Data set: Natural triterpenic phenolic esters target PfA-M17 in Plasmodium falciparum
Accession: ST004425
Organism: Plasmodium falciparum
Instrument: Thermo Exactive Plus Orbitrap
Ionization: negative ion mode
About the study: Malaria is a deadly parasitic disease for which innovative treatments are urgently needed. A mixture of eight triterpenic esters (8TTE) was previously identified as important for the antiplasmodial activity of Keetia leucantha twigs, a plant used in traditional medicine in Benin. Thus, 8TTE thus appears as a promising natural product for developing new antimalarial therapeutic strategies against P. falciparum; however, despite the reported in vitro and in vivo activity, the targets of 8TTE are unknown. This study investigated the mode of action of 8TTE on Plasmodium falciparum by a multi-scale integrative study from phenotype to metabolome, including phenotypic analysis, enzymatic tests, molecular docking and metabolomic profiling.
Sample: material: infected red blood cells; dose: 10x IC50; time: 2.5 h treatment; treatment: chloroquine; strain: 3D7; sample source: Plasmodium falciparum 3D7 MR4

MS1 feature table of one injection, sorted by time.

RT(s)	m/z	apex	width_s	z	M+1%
488	110.985	3.8e5	6	-	-
488	196.091	3.7e5	39	-	-
490	141.013	4.4e5	6	-	-
491	213.070	4.0e5	53	1	9
492	194.094	1.1e6	44	-	-
494	116.972	1.5e6	3	-	-
495	171.026	1.8e6	48	-	-
496	96.969	3.7e6	2	-	-
496	127.001	2.7e6	2	-	-
498	141.013	4.8e5	10	-	-
500	142.020	1.4e6	3	-	-
501	99.006	9.2e5	32	-	-
501	218.102	4.0e5	84	-	-
502	155.001	1.9e6	5	-	-
502	100.040	1.0e6	35	-	-
502	158.081	7.6e5	76	-	-
502	209.003	6.4e5	75	-	-
502	203.081	5.8e5	6	1	11
506	130.087	5.2e5	109	-	-
507	158.118	2.8e6	29	-	-
507	141.013	3.8e5	10	-	-
508	121.031	6.5e5	109	-	-
509	328.057	2.1e6	6	1	9
509	150.055	8.6e5	58	-	-
509	174.956	8.3e5	40	-	-
509	96.969	3.2e6	20	-	-
509	158.118	3.1e6	4	-	-
516	155.001	1.8e6	9	-	-
522	155.001	1.8e6	15	-	-
522	99.006	1.3e6	41	-	-
522	184.000	4.3e5	11	-	-
522	141.014	3.7e5	4	-	-
526	127.039	3.1e5	67	-	-
529	159.065	1.5e6	83	-	-
529	100.040	1.2e6	35	-	-
529	263.011	3.1e5	96	-	-
529	219.086	3.5e6	78	-	-
531	176.983	3.2e5	28	-	-
533	155.032	9.0e5	163	-	-
534	88.048	3.6e5	130	-	-
535	89.024	2.1e6	19	-	-
535	151.060	3.6e5	252	-	-
536	181.008	1.6e6	95	-	-
536	220.089	3.6e5	96	-	-
537	127.001	1.9e6	11	-	-
539	96.969	1.9e6	14	-	-
541	176.983	3.2e5	8	-	-
541	143.990	1.4e6	3	-	-
544	188.016	8.0e5	7	1	4
544	143.990	1.9e6	6	1	3
544	146.965	1.5e6	5	-	-
546	100.040	1.1e6	4	-	-
548	99.006	1.3e6	7	-	-
549	155.001	1.4e6	16	-	-
549	96.969	1.4e6	4	-	-
551	100.040	1.2e6	8	-	-
551	99.006	1.2e6	6	-	-
554	89.024	1.4e6	9	-	-
556	127.001	1.5e6	13	-	-
556	159.065	1.3e6	4	-	-
556	159.121	5.3e5	140	-	-
556	176.983	3.8e5	133	-	-
557	99.006	1.3e6	4	-	-
557	96.969	1.3e6	4	-	-
557	94.980	4.5e5	64	-	-
558	100.040	1.2e6	4	-	-
558	113.021	7.0e5	74	-	-
558	155.001	1.3e6	17	-	-
559	159.065	1.2e6	12	-	-
561	100.040	1.2e6	5	1	5
566	127.001	1.4e6	6	-	-
568	96.969	9.8e5	5	-	-
569	100.040	1.2e6	3	-	-
569	127.001	1.1e6	4	-	-
569	99.006	1.1e6	3	-	-
569	115.039	5.1e5	57	-	-
572	662.099	2.0e6	7	1	22
576	200.164	3.5e6	50	-	-
581	200.165	3.4e6	4	-	-
581	223.019	2.3e6	15	-	-
584	200.165	3.4e6	4	-	-
590	185.042	2.3e6	35	-	-
592	218.138	3.4e6	41	-	-
593	181.008	9.0e5	121	-	-
597	223.019	2.5e6	82	-	-
597	214.175	4.9e5	20	-	-
600	200.165	3.6e6	14	-	-
606	214.175	5.9e5	5	-	-
609	200.165	3.7e6	4	-	-
613	218.138	2.6e6	9	-	-
614	217.002	2.0e6	45	-	-
618	310.168	1.2e6	50	-	-
619	230.175	1.7e6	60	-	-
619	282.167	6.1e5	118	-	-
620	217.001	2.1e6	5	-	-
624	218.138	2.4e6	8	-	-
625	217.001	2.1e6	7	-	-
628	214.176	6.9e5	16	-	-
629	185.042	1.9e6	8	-	-
630	214.175	7.1e5	17	-	-
